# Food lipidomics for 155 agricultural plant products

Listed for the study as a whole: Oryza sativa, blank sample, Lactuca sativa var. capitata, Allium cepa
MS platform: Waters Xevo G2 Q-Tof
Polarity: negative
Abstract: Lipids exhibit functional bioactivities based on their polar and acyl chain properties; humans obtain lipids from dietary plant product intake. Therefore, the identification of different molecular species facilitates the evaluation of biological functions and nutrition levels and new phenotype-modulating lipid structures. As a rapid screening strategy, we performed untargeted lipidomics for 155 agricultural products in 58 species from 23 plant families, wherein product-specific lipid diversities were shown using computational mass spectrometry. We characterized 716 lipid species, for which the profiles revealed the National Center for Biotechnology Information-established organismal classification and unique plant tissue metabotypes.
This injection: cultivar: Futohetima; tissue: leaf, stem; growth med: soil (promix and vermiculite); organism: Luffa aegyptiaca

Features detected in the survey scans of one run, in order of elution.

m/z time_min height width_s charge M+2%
695.470 2.34 3.6e2 4 - -
159.973 2.34 2.3e2 2 - -
867.430 2.34 5.0e2 1 - -
322.716 2.34 3.6e2 5 - -
297.875 2.34 2.7e2 2 - -
744.423 2.34 6.6e2 3 - -
142.882 2.34 2.8e2 2 - -
1030.580 2.34 2.0e2 1 - -
669.447 2.35 6.2e2 5 - -
225.800 2.35 3.8e2 2 - -
263.893 2.35 2.5e2 2 - -
802.450 2.35 2.2e2 3 - -
745.415 2.36 7.9e2 2 - -
868.433 2.36 4.4e2 2 - -
825.366 2.36 2.2e2 3 - -
867.417 2.36 7.5e2 2 - -
837.503 2.37 2.8e2 2 - -
1013.575 2.37 2.4e2 7 - -
708.450 2.37 2.2e2 5 - -
691.432 2.38 3.6e2 3 - -
670.448 2.38 3.1e2 4 - -
299.207 2.38 2.9e2 3 - -
243.904 2.38 2.3e2 2 - -
868.279 2.38 2.0e2 3 - -
767.435 2.38 2.5e2 4 - -
144.927 2.38 3.7e2 3 - -
697.479 2.39 2.3e2 2 - -
162.840 2.39 2.1e2 5 - -
493.293 2.40 4.3e2 2 - -
159.977 2.40 3.6e2 5 - -
1030.563 2.40 2.6e2 4 - -
123.058 2.40 2.3e2 6 - -
257.821 2.41 5.7e2 3 - -
799.470 2.41 4.0e2 3 1 -
758.422 2.41 2.9e2 3 - -
116.930 2.41 2.8e2 3 - -
377.140 2.42 6.4e2 5 - -
406.148 2.42 4.6e2 3 - -
144.884 2.42 4.2e2 2 - -
440.057 2.42 4.1e2 3 - -
